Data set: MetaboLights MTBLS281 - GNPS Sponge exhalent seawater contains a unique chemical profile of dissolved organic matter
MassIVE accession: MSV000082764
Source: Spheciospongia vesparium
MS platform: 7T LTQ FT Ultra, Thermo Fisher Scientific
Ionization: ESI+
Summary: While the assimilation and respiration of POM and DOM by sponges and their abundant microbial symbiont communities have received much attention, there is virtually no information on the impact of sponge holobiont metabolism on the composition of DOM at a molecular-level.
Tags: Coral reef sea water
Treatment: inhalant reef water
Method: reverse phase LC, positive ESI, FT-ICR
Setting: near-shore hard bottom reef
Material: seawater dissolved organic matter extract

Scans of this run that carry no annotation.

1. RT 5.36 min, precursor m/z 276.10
mz_array = np.array([214.1075, 216.1184, 230.1716, 231.1536, 232.1209, 233.2250, 248.1172, 257.1560, 258.1323, 259.0399])
intensity_array = np.array([23.85, 9.83, 15.10, 8.00, 18.33, 7.92, 11.51, 7.46, 100.00, 23.94])

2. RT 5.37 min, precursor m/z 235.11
mz_array = np.array([174.9570, 179.1009, 189.0173, 191.0798, 193.1576, 207.1029, 217.0312, 217.9544])
intensity_array = np.array([5.96, 14.06, 6.09, 8.69, 5.60, 6.70, 100.00, 7.86])

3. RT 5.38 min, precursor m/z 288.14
mz_array = np.array([151.0048, 168.0629, 234.0396, 242.0392, 244.0319, 252.1455, 270.0906, 271.0948])
intensity_array = np.array([5.47, 53.81, 16.82, 5.55, 10.05, 34.52, 100.00, 6.48])

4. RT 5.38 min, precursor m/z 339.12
mz_array = np.array([277.2131, 278.2488, 279.1619, 293.0436, 294.1366, 295.1005, 303.0157, 320.2040, 321.0845, 322.1479])
intensity_array = np.array([11.11, 4.50, 5.06, 15.72, 4.21, 11.99, 16.08, 18.97, 100.00, 22.20])

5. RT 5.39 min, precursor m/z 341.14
mz_array = np.array([279.1305, 281.1339, 295.0449, 296.1275, 297.0508, 305.0182, 313.1367, 322.2014, 322.9830, 324.1199])
intensity_array = np.array([5.71, 6.24, 11.77, 5.02, 10.58, 11.60, 5.06, 11.15, 100.00, 21.42])

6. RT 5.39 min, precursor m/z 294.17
mz_array = np.array([230.1294, 234.1104, 235.1137, 248.1451, 250.2092, 258.1505, 266.0331, 275.0870, 276.1203, 277.0069])
intensity_array = np.array([12.65, 6.03, 4.97, 13.05, 7.74, 6.30, 4.99, 8.56, 100.00, 15.84])

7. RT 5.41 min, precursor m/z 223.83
mz_array = np.array([162.9857, 164.0438, 177.1055, 178.0600, 179.0109, 194.9984, 196.0458, 204.9759, 206.0265, 207.0847])
intensity_array = np.array([14.61, 8.92, 17.32, 20.28, 11.47, 10.01, 13.66, 75.68, 100.00, 14.47])

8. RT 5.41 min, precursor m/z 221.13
mz_array = np.array([174.9883, 203.0549])
intensity_array = np.array([7.02, 100.00])

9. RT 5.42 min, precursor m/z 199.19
mz_array = np.array([70.0007, 97.1002, 115.9771, 139.0108, 153.0231, 157.0381, 157.9104, 163.0716, 181.0296, 182.0379])
intensity_array = np.array([6.46, 7.90, 16.28, 6.89, 11.03, 7.83, 17.69, 13.64, 100.00, 16.87])

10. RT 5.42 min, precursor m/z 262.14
mz_array = np.array([176.0551, 200.0483, 202.0697, 216.1123, 218.1130, 219.1098, 220.0558, 234.2270, 244.0565, 245.1249])
intensity_array = np.array([8.59, 9.19, 8.29, 23.73, 18.84, 13.56, 17.64, 9.22, 100.00, 23.86])

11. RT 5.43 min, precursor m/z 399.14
mz_array = np.array([337.1898, 353.1219, 354.2113, 355.0945, 363.0461, 380.3048, 381.0780, 382.1256])
intensity_array = np.array([4.69, 12.30, 4.53, 9.43, 16.22, 4.76, 100.00, 19.98])

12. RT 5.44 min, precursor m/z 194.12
mz_array = np.array([134.9438, 137.9979, 148.1372, 150.9558, 152.0906, 153.0148, 166.0038, 176.0464, 177.0089, 185.2122])
intensity_array = np.array([10.31, 15.25, 43.77, 10.28, 22.17, 20.78, 32.01, 100.00, 31.54, 7.93])

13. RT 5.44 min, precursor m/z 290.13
mz_array = np.array([168.1111, 169.0960, 230.1653, 234.1993, 244.1742, 246.1777, 252.1554, 271.1439, 272.1299, 273.0791])
intensity_array = np.array([38.92, 8.06, 7.99, 17.13, 8.18, 5.40, 19.54, 15.19, 100.00, 10.69])

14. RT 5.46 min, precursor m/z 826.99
mz_array = np.array([499.6068, 596.3647, 746.1740, 783.2040, 790.7681, 792.3696, 807.5664, 808.1130, 808.8792, 809.4126])
intensity_array = np.array([17.64, 16.99, 23.30, 19.07, 20.13, 21.26, 17.15, 100.00, 68.75, 42.41])

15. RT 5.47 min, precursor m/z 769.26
mz_array = np.array([569.2397, 710.8432, 723.0041, 732.9257, 733.4279, 747.8056, 750.6376, 751.2178, 752.3291, 754.3121])
intensity_array = np.array([25.39, 12.47, 27.17, 23.29, 18.91, 13.72, 36.50, 100.00, 17.19, 19.01])

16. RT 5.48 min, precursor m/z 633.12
mz_array = np.array([579.0817, 588.2764, 589.1340, 590.6956, 596.2632, 597.0768, 598.1657, 614.2042, 615.0947, 616.2228])
intensity_array = np.array([9.56, 18.08, 20.01, 7.63, 9.89, 22.02, 14.89, 33.59, 100.00, 21.96])

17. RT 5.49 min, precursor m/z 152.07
mz_array = np.array([109.9670, 110.8739, 123.9817, 125.0139, 133.9865, 134.9687])
intensity_array = np.array([100.00, 20.31, 15.73, 4.28, 39.93, 4.25])

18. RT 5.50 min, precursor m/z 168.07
mz_array = np.array([112.0081, 122.0575, 125.9742, 138.0607, 140.0849, 149.9529, 151.0181])
intensity_array = np.array([5.06, 4.59, 100.00, 5.01, 12.31, 44.95, 8.02])

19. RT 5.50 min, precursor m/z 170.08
mz_array = np.array([86.0256, 109.8911, 110.8822, 126.0930, 128.0223, 138.0694, 142.0104, 151.9857, 152.9711, 160.9712])
intensity_array = np.array([7.68, 8.40, 15.11, 9.80, 63.53, 7.40, 24.37, 100.00, 17.48, 11.41])

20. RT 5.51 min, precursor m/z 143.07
mz_array = np.array([70.9899, 82.9645, 96.9098, 99.9438, 101.0798, 101.9388, 110.9012, 115.0142, 124.9398, 126.0546])
intensity_array = np.array([10.02, 13.37, 24.35, 10.71, 6.88, 19.97, 31.23, 9.37, 100.00, 11.29])

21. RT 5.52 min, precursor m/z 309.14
mz_array = np.array([247.1120, 248.1372, 262.1572, 263.0862, 264.1745, 265.1402, 273.0840, 290.2020, 291.1241, 292.1582])
intensity_array = np.array([11.63, 6.71, 7.76, 15.92, 7.90, 12.76, 11.44, 26.56, 100.00, 29.71])

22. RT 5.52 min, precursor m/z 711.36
mz_array = np.array([402.2385, 631.0633, 649.0270, 675.1392, 693.1446, 693.9383])
intensity_array = np.array([4.28, 5.35, 5.29, 8.40, 100.00, 20.83])

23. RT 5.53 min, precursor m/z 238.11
mz_array = np.array([152.0676, 164.1127, 177.9674, 192.0651, 193.2288, 194.1836, 195.1463, 202.2574, 220.0499, 220.9505])
intensity_array = np.array([7.84, 11.41, 8.80, 87.50, 8.42, 10.27, 6.01, 9.47, 100.00, 43.75])

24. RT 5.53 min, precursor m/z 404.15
mz_array = np.array([342.1280, 358.2126, 359.1959, 360.1659, 368.1710, 368.9517, 376.0860, 386.1099, 387.0868])
intensity_array = np.array([8.41, 10.47, 8.15, 19.01, 13.92, 12.47, 4.15, 100.00, 26.86])

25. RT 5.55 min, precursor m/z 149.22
mz_array = np.array([88.9514, 104.8895, 105.9553, 107.0631, 108.0738, 113.1360, 119.1294, 121.0064, 130.9744, 132.0728])
intensity_array = np.array([12.03, 9.92, 17.39, 7.24, 14.58, 7.13, 10.33, 74.28, 100.00, 14.94])

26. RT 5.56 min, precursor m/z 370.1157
mz_array = np.array([308.0748, 310.2308, 324.1002, 325.1829, 326.1828, 333.1394, 334.1963, 351.1862, 352.0960, 353.0506])
intensity_array = np.array([5.51, 5.90, 9.45, 10.82, 6.95, 5.25, 10.96, 35.01, 100.00, 29.10])

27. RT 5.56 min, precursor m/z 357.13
mz_array = np.array([295.1178, 297.1299, 311.2453, 312.2307, 313.1357, 314.2084, 321.1227, 338.1508, 339.0551, 340.1231])
intensity_array = np.array([6.90, 4.59, 14.16, 7.09, 11.78, 5.91, 17.37, 27.93, 100.00, 20.81])

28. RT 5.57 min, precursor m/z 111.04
mz_array = np.array([54.9653, 67.0855, 68.9695, 69.9679, 82.9697, 83.9610, 92.9808, 94.0166])
intensity_array = np.array([12.73, 5.44, 12.00, 5.67, 100.00, 43.75, 6.54, 15.60])

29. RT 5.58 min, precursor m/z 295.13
mz_array = np.array([231.1180, 233.0908, 234.0421, 249.1231, 250.1538, 251.1527, 267.1272, 276.1209, 277.0052, 278.0134])
intensity_array = np.array([5.30, 6.19, 4.43, 8.26, 6.91, 11.22, 7.18, 17.30, 100.00, 10.66])

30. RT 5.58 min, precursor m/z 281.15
mz_array = np.array([165.0135, 219.0512, 221.0479, 235.1010, 237.2391, 239.2027, 245.0432, 262.1860, 263.1373, 264.0734])
intensity_array = np.array([12.77, 7.50, 6.54, 16.32, 10.53, 5.16, 10.80, 7.96, 100.00, 13.60])

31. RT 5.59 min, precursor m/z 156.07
mz_array = np.array([95.9215, 109.9376, 113.9712, 124.0094, 127.9978, 137.9491, 138.9682])
intensity_array = np.array([4.59, 12.15, 100.00, 7.97, 16.03, 44.80, 8.20])

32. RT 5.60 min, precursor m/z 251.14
mz_array = np.array([138.0646, 176.0656, 189.1014, 205.0498, 206.1248, 207.0876, 219.1029, 232.0958, 233.0805, 234.1018])
intensity_array = np.array([5.17, 20.75, 9.80, 11.09, 6.18, 9.97, 6.11, 17.55, 100.00, 22.05])

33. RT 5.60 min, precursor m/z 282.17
mz_array = np.array([218.0383, 220.1651, 222.0923, 236.1178, 237.1038, 238.1551, 246.1289, 254.0864, 264.0917, 265.0641])
intensity_array = np.array([4.07, 8.17, 18.44, 11.56, 4.09, 11.18, 10.53, 4.71, 100.00, 18.60])

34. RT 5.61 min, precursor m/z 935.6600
mz_array = np.array([480.8475, 606.1268, 614.3324, 801.1490, 815.1637, 853.0876, 863.6959, 881.2057, 891.2871, 917.2229])
intensity_array = np.array([18.03, 18.76, 17.57, 18.36, 38.43, 18.02, 22.25, 25.81, 44.19, 100.00])

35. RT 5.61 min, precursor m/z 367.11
mz_array = np.array([305.0786, 306.1749, 320.1895, 321.1568, 322.0689, 323.1765, 331.0913, 348.1520, 349.0971, 350.1823])
intensity_array = np.array([6.63, 8.04, 4.49, 15.21, 7.09, 8.86, 12.25, 37.70, 100.00, 15.89])

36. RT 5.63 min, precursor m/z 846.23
mz_array = np.array([394.1615, 664.8732, 753.7189, 789.2009, 799.0441, 800.1388, 802.2113, 810.2445, 811.0535, 828.0671])
intensity_array = np.array([8.31, 9.84, 9.03, 8.29, 7.75, 9.00, 24.99, 7.96, 15.23, 100.00])

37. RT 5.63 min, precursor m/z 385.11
mz_array = np.array([321.1395, 323.0487, 339.0563, 341.0843, 349.0370, 366.2412, 367.0435, 368.0313])
intensity_array = np.array([4.11, 4.48, 14.01, 13.77, 13.28, 8.07, 100.00, 16.77])

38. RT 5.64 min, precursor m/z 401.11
mz_array = np.array([329.1440, 339.0979, 355.0586, 356.1375, 357.2005, 358.1525, 365.0598, 382.2794, 383.1012, 384.1222])
intensity_array = np.array([4.09, 5.03, 18.35, 4.35, 11.32, 4.94, 17.38, 15.67, 100.00, 14.15])

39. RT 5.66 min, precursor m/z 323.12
mz_array = np.array([243.0497, 261.1118, 277.0405, 279.0246, 287.1127, 295.1288, 304.1959, 305.0420, 306.0931, 313.9794])
intensity_array = np.array([4.21, 6.10, 19.15, 12.35, 12.35, 4.20, 6.54, 100.00, 22.73, 4.84])

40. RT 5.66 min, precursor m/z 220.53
mz_array = np.array([175.1138, 176.0300, 177.0519, 178.0573, 179.0660, 192.0750, 193.1637, 202.0404, 203.0593, 204.0475])
intensity_array = np.array([13.45, 12.89, 15.69, 12.96, 10.95, 25.30, 14.95, 70.68, 100.00, 15.14])

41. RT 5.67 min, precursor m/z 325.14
mz_array = np.array([268.1812, 269.1281, 279.1496, 281.0881, 289.1295, 297.0522, 307.0516, 308.0399])
intensity_array = np.array([43.46, 39.75, 12.33, 9.14, 8.03, 4.70, 100.00, 20.64])

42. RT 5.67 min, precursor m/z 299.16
mz_array = np.array([239.1553, 253.1229, 254.0509, 255.0871, 262.9922, 266.9960, 271.0132, 280.1527, 281.0697, 281.9930])
intensity_array = np.array([7.46, 51.07, 6.01, 6.85, 8.50, 6.27, 6.04, 12.25, 100.00, 16.06])

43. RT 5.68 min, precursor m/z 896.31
mz_array = np.array([681.9266, 793.2516, 849.2644, 851.6980, 860.1658, 865.3345, 876.9316, 878.0054, 878.6539, 879.1593])
intensity_array = np.array([16.52, 18.12, 17.20, 26.71, 51.64, 19.60, 24.73, 100.00, 28.60, 26.68])

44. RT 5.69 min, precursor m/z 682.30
mz_array = np.array([533.0201, 563.0245, 602.2063, 628.9286, 638.2613, 646.0629, 646.9016, 664.0632, 664.7516, 665.4014])
intensity_array = np.array([7.71, 6.62, 11.83, 5.70, 10.83, 9.58, 12.41, 100.00, 12.79, 14.88])

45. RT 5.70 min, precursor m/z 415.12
mz_array = np.array([350.8978, 353.0539, 369.1248, 370.1420, 370.9367, 378.9830, 387.1593, 396.2531, 397.0616, 398.1053])
intensity_array = np.array([5.59, 9.13, 9.36, 5.36, 9.30, 21.19, 5.52, 18.49, 100.00, 15.72])

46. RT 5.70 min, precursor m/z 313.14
mz_array = np.array([251.1940, 253.1733, 267.0349, 269.0876, 277.1054, 285.0792, 294.2307, 295.0933, 296.0390])
intensity_array = np.array([4.71, 6.89, 16.59, 12.41, 10.25, 6.12, 4.35, 100.00, 23.36])

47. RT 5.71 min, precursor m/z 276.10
mz_array = np.array([216.0946, 218.1643, 230.1460, 231.0159, 232.0517, 234.0625, 241.0072, 248.0577, 258.0893, 258.9568])
intensity_array = np.array([12.07, 7.13, 25.46, 8.78, 23.08, 7.40, 7.68, 11.38, 100.00, 28.42])

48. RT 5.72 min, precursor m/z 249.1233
mz_array = np.array([189.0726, 190.0038, 203.1281, 204.0656, 205.0657, 221.0506, 230.0926, 231.0526, 232.0833, 249.1209])
intensity_array = np.array([2.95, 1.51, 8.94, 1.62, 1.75, 2.33, 2.17, 18.32, 3.34, 100.00])

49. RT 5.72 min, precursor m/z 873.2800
mz_array = np.array([395.2393, 541.9597, 573.0292, 709.3175, 811.3553, 829.1811, 852.6462, 854.8314, 855.3547, 863.9031])
intensity_array = np.array([25.05, 26.00, 18.20, 16.49, 61.87, 24.99, 29.27, 100.00, 55.13, 17.27])

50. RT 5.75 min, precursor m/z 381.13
mz_array = np.array([319.1105, 321.1214, 335.0883, 336.1488, 337.1357, 345.0920, 352.9964, 363.0616, 364.1047])
intensity_array = np.array([5.85, 6.54, 15.52, 6.74, 8.78, 13.26, 5.29, 100.00, 15.58])

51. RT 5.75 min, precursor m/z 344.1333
mz_array = np.array([282.1436, 285.1254, 298.0300, 299.1922, 300.0878, 308.0953, 316.0734, 325.1483, 326.0552, 327.0279])
intensity_array = np.array([4.24, 4.54, 11.39, 5.74, 11.44, 8.40, 5.25, 5.98, 100.00, 27.61])

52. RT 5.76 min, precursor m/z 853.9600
mz_array = np.array([392.2903, 501.0984, 636.9561, 647.9923, 765.4176, 774.1840, 809.4308, 817.2057, 835.0873, 836.2767])
intensity_array = np.array([22.27, 14.76, 12.20, 14.43, 20.76, 16.37, 17.17, 14.42, 100.00, 26.14])

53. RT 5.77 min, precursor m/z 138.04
mz_array = np.array([70.0352, 71.8876, 82.0106, 94.0526, 95.0272, 96.9134, 97.9992, 109.9950, 110.9809, 119.9876])
intensity_array = np.array([21.29, 24.93, 19.83, 13.83, 17.95, 45.92, 22.95, 76.34, 100.00, 55.13])

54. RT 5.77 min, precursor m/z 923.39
mz_array = np.array([302.0772, 391.0387, 445.0957, 534.2684, 630.0114, 631.2036, 719.2429, 720.2085, 904.2839])
intensity_array = np.array([8.19, 12.76, 7.20, 14.12, 10.30, 4.14, 100.00, 34.99, 4.99])

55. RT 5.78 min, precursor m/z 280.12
mz_array = np.array([220.1184, 222.0743, 234.1103, 235.1258, 236.0864, 247.9924, 252.0800, 261.2066, 262.0808, 263.0622])
intensity_array = np.array([13.72, 10.33, 11.77, 6.46, 13.22, 11.95, 6.83, 10.72, 100.00, 9.20])

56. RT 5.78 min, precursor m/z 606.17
mz_array = np.array([409.3328, 552.1410, 552.9241, 561.2100, 562.2380, 570.0308, 570.7931, 587.1801, 588.1628, 589.0480])
intensity_array = np.array([7.21, 11.21, 10.29, 10.50, 16.72, 11.37, 12.95, 23.14, 100.00, 24.74])

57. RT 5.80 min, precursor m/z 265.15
mz_array = np.array([204.0725, 205.1488, 219.2220, 221.0784, 233.0043, 247.0579, 248.0341])
intensity_array = np.array([4.72, 11.51, 9.25, 35.38, 4.40, 100.00, 18.55])

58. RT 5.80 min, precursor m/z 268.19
mz_array = np.array([156.0598, 190.2245, 208.1026, 222.0573, 223.0114, 224.0689, 226.0191, 232.2208, 250.0450, 251.1039])
intensity_array = np.array([12.59, 7.42, 5.98, 10.21, 5.87, 6.77, 4.25, 4.32, 100.00, 8.66])

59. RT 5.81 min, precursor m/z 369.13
mz_array = np.array([309.0877, 323.0827, 324.1891, 325.1965, 333.1632, 350.1932, 351.0969, 352.1426])
intensity_array = np.array([6.12, 13.49, 6.91, 8.00, 15.50, 20.74, 100.00, 18.10])

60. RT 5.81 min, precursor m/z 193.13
mz_array = np.array([133.0025, 135.0977, 137.0058, 149.9830, 151.0064, 152.0706, 165.0805, 174.9766, 176.0840, 184.1097])
intensity_array = np.array([10.57, 11.65, 10.29, 8.31, 21.17, 18.78, 24.40, 100.00, 14.16, 10.49])
